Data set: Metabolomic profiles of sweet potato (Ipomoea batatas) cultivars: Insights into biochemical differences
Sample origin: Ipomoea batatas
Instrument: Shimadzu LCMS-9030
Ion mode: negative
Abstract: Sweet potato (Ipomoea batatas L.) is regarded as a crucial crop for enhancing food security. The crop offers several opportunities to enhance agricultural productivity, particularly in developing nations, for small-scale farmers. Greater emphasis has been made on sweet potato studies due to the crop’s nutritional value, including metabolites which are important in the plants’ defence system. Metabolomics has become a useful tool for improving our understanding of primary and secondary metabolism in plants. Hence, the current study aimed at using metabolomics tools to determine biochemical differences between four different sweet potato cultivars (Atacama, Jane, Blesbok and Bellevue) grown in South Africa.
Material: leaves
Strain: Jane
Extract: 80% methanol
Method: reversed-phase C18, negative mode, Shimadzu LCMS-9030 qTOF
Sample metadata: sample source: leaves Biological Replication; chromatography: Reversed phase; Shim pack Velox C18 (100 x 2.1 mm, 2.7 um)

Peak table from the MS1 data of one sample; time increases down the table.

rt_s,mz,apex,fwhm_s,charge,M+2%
193,356.0983,3.2e3,23,-,-
193,353.6573,2.5e3,3,-,-
193,353.7243,2.4e3,2,3,-
193,354.4332,1.7e3,12,-,-
193,453.0121,1.4e3,23,-,-
193,707.0631,1.2e3,2,-,-
193,659.1619,1.2e3,11,-,-
193,481.0007,1.1e3,15,-,-
193,354.8127,1.1e3,20,-,-
193,709.1216,3.2e3,6,-,-
193,708.7684,2.8e3,10,-,-
193,710.0874,1.5e3,5,-,-
193,708.3937,3.5e3,7,-,-
194,709.4933,2.1e3,6,-,-
194,715.1705,1.4e3,15,-,-
194,708.1144,2.6e3,9,-,-
194,353.4580,2.6e3,15,-,-
194,355.1795,9.7e2,18,-,-
194,379.5446,9.6e2,14,-,-
195,658.1573,2.3e3,11,-,-
195,353.6634,1.2e3,4,-,-
195,707.8818,1.6e3,3,-,-
195,708.9336,1.4e3,1,-,-
195,352.0770,1.1e3,9,-,-
195,709.5363,2.4e3,1,-,-
195,749.1557,2.3e3,23,1,-
195,730.3267,1.4e3,4,-,-
195,443.0837,1.6e3,18,-,-
196,729.3407,1.6e3,6,-,-
196,465.0772,1.3e3,27,-,-
196,715.1715,1.2e3,5,-,-
196,708.5210,1.6e3,2,-,-
196,351.0725,2.8e3,20,-,-
196,707.7351,1.6e3,2,1,-
196,708.5060,1.5e3,3,-,-
197,353.6784,1.4e3,3,-,-
197,498.0109,9.8e2,9,-,-
197,708.3842,3.2e3,2,-,-
197,391.0507,1.2e3,2,-,-
197,708.6158,1.3e3,2,-,-
197,708.0625,1.2e3,3,-,-
198,437.0435,1.6e3,9,-,-
198,730.3123,1.0e3,1,-,-
198,449.0850,9.9e2,11,-,-
198,376.0737,1.9e3,10,-,-
198,353.9511,1.2e3,1,-,-
198,707.3461,3.2e3,5,-,-
198,708.3579,3.1e3,2,-,-
199,452.0056,2.2e3,20,-,-
199,391.0450,1.3e3,7,-,-
199,373.1144,1.6e3,7,-,-
199,721.1995,1.1e3,6,-,-
199,417.0847,9.5e2,3,-,-
199,411.0469,2.9e3,9,1,41
199,353.6520,1.5e3,1,-,-
199,407.0076,1.1e3,19,-,-
199,353.2209,3.8e3,6,-,-
200,353.6095,1.3e3,2,-,-
200,353.3339,1.2e3,1,-,-
200,353.5161,1.5e3,1,-,-
200,793.1857,9.8e2,3,-,-
200,611.1624,1.3e3,5,-,-
200,367.1041,3.1e3,6,1,-
201,599.1996,2.8e3,7,1,-
201,443.0580,2.3e3,9,-,-
201,815.1667,2.2e3,5,1,-
201,532.1191,1.3e3,5,-,-
201,707.3121,1.2e3,2,-,-
201,461.0706,2.3e3,9,1,-
201,753.1955,1.7e3,5,-,-
202,441.0954,1.8e3,11,-,-
203,492.1517,2.2e3,5,1,-
203,400.1014,1.8e3,5,-,-
203,401.1008,9.6e2,6,-,-
203,411.1280,1.6e3,4,-,-
203,511.1464,3.8e3,5,1,-
203,157.0503,1.7e3,5,-,-
204,799.3976,1.1e3,4,-,-
204,459.0578,9.7e2,9,-,-
204,293.1243,1.5e3,8,-,-
204,509.1311,9.6e2,6,-,-
204,413.1669,1.9e3,8,-,-
205,398.1099,1.3e3,5,-,-
205,478.1572,1.2e3,4,-,-
205,385.1144,3.6e3,4,1,27
205,428.0924,1.1e3,6,-,-
205,717.1652,9.6e2,3,-,-
205,459.1515,2.7e3,6,-,-
205,515.1402,1.9e3,4,1,-
205,695.1856,1.7e3,5,1,-
205,409.0776,1.2e3,5,-,-
205,521.1021,1.0e3,7,-,-
206,243.1714,1.3e3,5,-,-
206,225.0614,1.1e3,14,-,-
206,351.1298,1.1e3,4,-,-
206,545.1472,1.3e3,5,-,-
206,378.0586,1.9e3,4,-,-
206,455.1200,1.0e3,6,-,-
206,473.1307,1.0e3,4,-,-
207,505.1571,2.6e3,4,1,-
